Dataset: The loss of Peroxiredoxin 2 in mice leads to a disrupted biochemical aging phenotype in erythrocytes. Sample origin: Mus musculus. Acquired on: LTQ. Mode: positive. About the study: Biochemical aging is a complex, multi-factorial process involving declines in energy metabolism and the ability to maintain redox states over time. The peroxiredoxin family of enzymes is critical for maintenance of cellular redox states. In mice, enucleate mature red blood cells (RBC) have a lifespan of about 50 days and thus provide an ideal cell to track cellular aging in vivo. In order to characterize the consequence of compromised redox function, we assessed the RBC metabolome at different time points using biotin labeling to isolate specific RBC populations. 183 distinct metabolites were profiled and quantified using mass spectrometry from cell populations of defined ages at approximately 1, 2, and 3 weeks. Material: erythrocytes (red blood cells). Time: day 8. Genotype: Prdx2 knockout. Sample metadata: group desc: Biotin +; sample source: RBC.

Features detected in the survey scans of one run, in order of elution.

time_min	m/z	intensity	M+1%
6.20	734.8	1.4e4	-
6.20	798.7	1.1e4	-
6.20	476.0	1.0e4	-
6.20	780.3	1.0e4	-
6.21	329.4	3.2e4	-
6.21	294.1	2.7e4	-
6.21	798.4	2.6e4	66
6.21	318.7	1.9e4	-
6.21	341.2	1.8e4	-
6.21	488.5	1.5e4	-
6.21	264.1	1.5e4	-
6.21	584.2	1.5e4	-
6.21	536.3	1.2e4	-
6.21	476.9	1.1e4	-
6.21	757.4	9.9e3	-
6.22	407.4	6.5e4	-
6.22	282.7	2.3e4	-
6.22	543.5	2.0e4	-
6.22	873.4	1.9e4	-
6.22	542.2	1.9e4	-
6.22	900.5	1.6e4	-
6.22	497.1	1.5e4	-
6.22	700.6	1.5e4	-
6.22	568.2	1.2e4	-
6.22	338.3	6.1e4	37
6.22	894.5	3.6e4	54
6.22	888.4	3.3e4	-
6.22	301.1	2.5e4	-
6.22	416.2	2.0e4	-
6.22	430.5	1.9e4	-
6.22	293.1	1.8e4	-
6.22	870.6	1.7e4	-
6.22	884.2	1.6e4	-
6.22	378.3	1.4e4	-
6.22	571.1	1.3e4	-
6.22	228.0	1.0e4	-
6.22	568.9	8.1e3	-
6.23	179.1	5.5e4	-
6.23	772.5	5.3e4	47
6.23	436.2	4.4e4	-
6.23	892.4	4.1e4	-
6.23	812.4	3.8e4	-
6.23	503.2	3.6e4	-
6.23	868.4	2.8e4	-
6.23	507.4	2.5e4	-
6.23	838.3	2.5e4	-
6.23	840.2	2.5e4	59
6.23	388.4	2.3e4	-
6.23	322.5	2.1e4	-
6.23	462.3	1.7e4	-
6.23	530.3	1.7e4	-
6.23	584.5	1.7e4	-
6.23	502.3	1.7e4	-
6.23	510.3	1.5e4	-
6.23	547.6	1.4e4	-
6.23	472.2	1.1e4	-
6.24	748.5	4.6e4	66
6.24	803.9	4.3e4	-
6.24	724.3	3.5e4	-
6.24	505.3	3.5e4	-
6.24	461.4	2.3e4	-
6.24	333.2	2.3e4	-
6.24	160.4	2.3e4	-
6.24	244.2	2.0e4	-
6.24	535.2	2.0e4	-
6.24	525.2	1.7e4	-
6.24	518.3	1.6e4	-
6.24	759.6	1.6e4	-
6.24	649.1	1.6e4	-
6.24	620.8	1.5e4	-
6.24	400.3	1.4e4	-
6.24	516.8	1.4e4	-
6.24	480.4	1.1e4	-
6.24	658.3	3.7e4	-
6.24	705.5	2.8e4	-
6.24	450.2	2.7e4	-
6.24	331.9	2.5e4	-
6.24	719.8	2.4e4	-
6.24	533.9	2.4e4	-
6.24	782.3	2.3e4	-
6.24	318.0	2.3e4	-
6.24	506.1	2.3e4	-
6.24	498.2	2.0e4	-
6.24	754.2	1.9e4	-
6.24	509.2	1.9e4	-
6.24	317.1	1.8e4	-
6.24	863.4	1.7e4	-
6.24	376.1	1.6e4	-
6.24	483.2	1.6e4	-
6.24	912.2	1.6e4	-
6.24	654.2	1.5e4	-
6.24	664.4	1.4e4	-
6.24	919.1	1.2e4	-
6.24	847.7	1.1e4	-
6.24	655.4	1.1e4	-
6.24	364.2	1.1e4	-
6.25	307.0	6.7e4	-
6.25	671.7	4.6e4	56
6.25	608.2	3.7e4	-
6.25	816.6	3.0e4	-
6.25	823.6	2.8e4	-
6.25	268.1	2.7e4	-
6.25	191.1	2.7e4	-
6.25	497.9	2.7e4	-
6.25	240.1	2.5e4	-
6.25	361.4	2.4e4	-
6.25	670.5	2.3e4	-
6.25	868.7	2.1e4	-
6.25	881.3	1.9e4	-
6.25	926.1	1.8e4	-
6.25	482.2	1.8e4	-
6.25	291.1	1.6e4	-
6.25	756.3	1.2e4	-
6.25	751.4	1.2e4	-
6.25	885.4	1.2e4	-
6.25	921.2	1.0e4	-
6.25	465.3	9.3e3	-
6.25	636.4	7.5e3	-
6.26	826.6	6.4e4	-
6.26	861.4	5.6e4	-
6.26	796.5	5.1e4	59
6.26	843.6	3.3e4	37
6.26	720.2	3.2e4	-
6.26	362.1	3.1e4	-
6.26	308.1	3.0e4	-
6.26	693.0	2.6e4	-
6.26	609.8	2.5e4	-
6.26	889.3	2.4e4	52
6.26	552.8	2.4e4	-
6.26	800.4	2.4e4	-
6.26	405.7	2.0e4	-
6.26	274.2	1.9e4	-
6.26	237.1	1.9e4	-
6.26	768.7	1.9e4	-
6.26	428.0	1.7e4	-
6.26	760.7	1.6e4	-
6.26	346.4	1.5e4	-
6.26	542.6	1.5e4	-
6.26	342.3	1.5e4	-
6.26	380.3	1.3e4	-
6.26	276.1	1.1e4	-
6.26	856.1	5.8e4	-
6.26	409.3	5.0e4	-
6.26	439.0	4.8e4	-
6.26	304.7	4.5e4	-
6.26	860.3	4.5e4	-
6.26	706.3	4.1e4	43
6.26	439.9	3.8e4	-
6.26	328.2	3.7e4	-
6.26	212.1	3.6e4	-
6.26	296.0	2.9e4	-
6.26	290.1	2.7e4	-
6.26	509.7	2.7e4	-
6.26	320.9	2.6e4	-
6.26	300.1	2.6e4	-
6.26	533.1	2.5e4	-
6.26	849.3	2.4e4	-
6.26	315.2	2.4e4	-
6.26	387.4	2.0e4	-
6.26	242.1	1.8e4	-
6.26	532.1	1.8e4	-
6.26	681.6	1.7e4	-
6.26	704.5	1.7e4	-
6.26	415.2	1.7e4	-
6.26	450.9	1.7e4	-
6.26	468.2	1.6e4	-
6.26	887.4	1.6e4	-
6.26	712.6	1.5e4	-
6.26	663.6	1.5e4	-
6.26	448.2	1.5e4	-
6.26	676.5	1.5e4	-
6.26	927.9	1.4e4	-
6.26	590.3	9.5e3	-
6.26	907.4	9.3e3	-
6.27	852.0	6.2e4	-
6.27	804.6	6.2e4	-
6.27	827.7	5.7e4	-
6.27	478.0	5.6e4	-
6.27	224.0	4.5e4	-
6.27	824.9	4.0e4	-
6.27	438.5	3.9e4	-
6.27	479.2	3.8e4	26
6.27	329.2	3.4e4	-
6.27	519.2	3.4e4	-
6.27	792.4	3.3e4	56
6.27	850.3	3.2e4	-
6.27	280.1	3.0e4	-
6.27	507.0	2.7e4	-
6.27	449.8	2.6e4	-
6.27	455.1	2.5e4	-
6.27	609.2	2.4e4	-
6.27	521.1	2.3e4	46
6.27	839.2	2.1e4	-
6.27	406.5	2.1e4	-
6.27	548.3	2.1e4	-
6.27	345.1	1.9e4	-
6.27	485.2	1.9e4	-
6.27	381.2	1.9e4	-
6.27	896.7	1.6e4	-
6.27	490.2	1.6e4	-
6.27	474.2	1.6e4	-
6.27	250.1	1.6e4	-
6.27	747.3	1.5e4	-
6.27	373.3	1.3e4	-
6.27	743.2	1.3e4	-
6.28	433.1	6.8e4	-
6.28	186.4	6.3e4	-
6.28	540.2	3.6e4	-
6.28	377.2	3.4e4	-
6.28	534.4	2.8e4	-
6.28	100.2	2.5e4	-
6.28	531.2	2.4e4	-
6.28	432.1	2.3e4	-
6.28	529.2	2.3e4	-
6.28	552.1	2.2e4	-
6.28	520.2	2.2e4	-
6.28	772.2	2.1e4	-
6.28	222.0	2.1e4	-
6.28	874.3	2.0e4	-
6.28	504.3	1.9e4	-
6.28	470.2	1.8e4	-
6.28	491.2	1.7e4	-
6.28	600.1	1.7e4	-
6.28	499.0	1.4e4	-
6.28	467.4	1.3e4	-
6.28	513.4	8.2e3	-
6.28	298.1	2.9e4	-
6.28	304.0	2.8e4	-
6.28	289.0	2.4e4	-
6.28	189.1	2.4e4	-
6.28	269.2	2.3e4	-
6.28	222.3	2.2e4	-
6.28	344.1	1.7e4	-
6.28	586.3	1.7e4	-
6.28	458.2	1.6e4	-
6.28	333.9	1.6e4	-
6.28	277.1	1.3e4	-
6.28	869.9	1.2e4	-
6.28	572.4	9.9e3	-
6.28	514.4	8.9e3	-
6.28	770.2	8.7e3	-
6.29	148.4	6.2e4	-
6.29	864.3	2.6e4	-
6.29	327.0	2.6e4	-
6.29	570.0	2.5e4	-
6.29	449.2	1.9e4	-
6.29	444.3	1.4e4	-
6.29	610.2	9.1e3	-
6.30	546.1	4.8e4	49
6.30	784.1	3.8e4	-
6.30	836.3	3.6e4	-
6.30	218.1	2.7e4	-
6.30	570.2	2.5e4	-
6.30	322.6	2.4e4	-
6.30	607.9	2.0e4	-
6.30	273.1	2.0e4	-
6.30	221.0	2.0e4	-
6.30	898.1	1.2e4	-
6.30	896.2	1.1e4	-
6.30	510.7	8.7e3	-
6.30	599.1	7.4e3	-
6.30	341.0	3.4e4	-
6.30	271.1	3.0e4	-
6.30	284.2	2.4e4	-
6.30	320.0	2.1e4	-
6.30	343.1	1.3e4	-
6.31	114.2	4.1e4	-
6.31	219.1	2.9e4	-
6.31	247.1	2.1e4	-
6.31	326.3	1.9e4	-
6.31	249.1	1.7e4	-
6.31	416.5	1.6e4	-
6.31	578.0	1.5e4	-
6.31	430.1	1.3e4	-
6.31	441.1	1.1e4	-
6.31	437.1	7.3e3	-
6.32	124.1	5.2e4	-
6.32	130.2	3.7e4	-
6.32	427.1	2.4e4	-
6.32	425.3	2.3e4	-
6.32	236.1	1.7e4	-
6.32	372.4	1.7e4	-
6.32	339.1	1.5e4	-
6.32	421.7	7.9e3	-
6.32	532.3	7.1e3	-
6.32	246.1	5.6e4	-
6.32	229.1	4.7e4	-
6.32	340.2	2.8e4	-
6.32	288.1	2.4e4	-
6.32	292.1	1.8e4	-
6.32	371.3	1.8e4	-
6.32	238.1	1.5e4	-
6.32	118.2	1.4e4	-
6.33	172.1	6.8e4	-
6.33	383.4	3.9e4	-
6.33	385.3	3.3e4	-
6.33	257.1	2.7e4	-
6.33	230.1	2.5e4	-
6.33	244.1	2.3e4	-
6.33	216.1	2.3e4	-
6.33	233.1	2.3e4	-
6.33	274.1	2.2e4	-
6.33	132.2	1.7e4	-
6.33	364.8	1.7e4	-
6.33	266.1	1.4e4	-
6.33	106.2	1.2e4	-
6.33	352.3	1.1e4	-
6.33	347.1	8.9e3	-
6.33	351.3	7.8e3	-
6.34	184.1	4.7e4	-
6.34	323.4	4.6e4	-
6.34	171.2	4.5e4	-
6.34	338.0	4.3e4	-
6.34	336.3	3.4e4	-
6.34	232.1	2.9e4	-
6.34	241.1	2.0e4	-
6.34	248.1	1.9e4	-
6.34	243.1	1.9e4	-
6.34	261.1	1.5e4	-
6.34	366.1	1.1e4	-
6.34	325.3	5.6e4	-
6.34	314.1	1.9e4	-
6.34	228.1	1.7e4	-
6.34	254.1	1.7e4	-
6.34	386.4	1.4e4	-
6.34	423.2	1.3e4	-
6.34	319.1	1.3e4	-
6.34	457.0	1.0e4	-
6.34	421.3	1.0e4	-
6.35	231.1	2.9e4	-
6.35	311.3	2.7e4	-
6.35	275.1	1.3e4	-
6.35	125.2	1.3e4	-
6.35	424.0	1.2e4	-
6.35	389.2	1.1e4	-
6.35	378.2	7.2e3	-
6.35	422.3	7.0e3	-
6.36	278.3	6.3e4	-
6.36	183.1	4.0e4	-
6.36	272.1	2.8e4	-
6.36	188.1	2.7e4	-
6.36	227.1	2.5e4	-
6.36	286.1	2.5e4	-
6.36	146.2	2.2e4	-
6.36	190.1	2.1e4	-
6.36	312.1	1.7e4	-
6.36	321.3	1.4e4	-
6.36	413.9	1.0e4	-
6.36	480.1	7.9e3	-
6.37	223.1	4.6e4	-
6.37	178.1	3.7e4	-
6.37	313.1	2.8e4	-
6.37	283.1	2.5e4	-
6.37	311.0	2.3e4	-
6.37	259.2	2.2e4	-
6.37	258.1	2.2e4	-
6.37	363.2	2.2e4	-
6.37	239.1	2.1e4	-
6.37	267.1	1.9e4	-
6.37	158.2	1.9e4	-
6.37	154.2	1.4e4	-
6.37	362.1	1.2e4	-
6.37	350.1	7.2e3	-
6.37	144.2	1.7e4	-
6.37	253.1	1.5e4	-
6.37	327.4	1.3e4	-
6.38	363.7	4.6e4	-
6.38	299.1	3.2e4	-
6.38	368.5	3.0e4	-
6.38	220.0	2.8e4	-
6.38	377.5	1.7e4	-
6.38	433.1	1.3e4	-
6.38	349.1	1.2e4	-
6.38	388.2	1.1e4	-
6.38	378.9	7.9e3	-
6.38	147.1	5.9e4	-
6.38	245.1	3.9e4	-
6.38	211.0	3.3e4	-
6.38	255.1	3.0e4	-
6.38	225.1	2.7e4	-
6.38	162.1	2.7e4	-
6.38	285.1	2.5e4	-
6.38	262.1	2.5e4	-
6.38	309.0	2.3e4	-
6.38	214.1	2.3e4	-
6.38	281.1	2.1e4	-
6.38	282.1	1.7e4	-
6.38	252.1	1.5e4	-
6.38	360.2	1.3e4	-
6.38	348.1	1.2e4	-
6.38	468.9	1.1e4	-
6.38	436.0	1.0e4	-
6.38	467.0	9.9e3	-
6.38	541.2	7.7e3	-
6.38	482.1	7.0e3	-
6.39	295.1	3.2e4	-
6.39	213.1	3.1e4	-
6.39	134.2	2.1e4	-
6.39	263.1	1.6e4	-
6.39	433.9	1.3e4	-
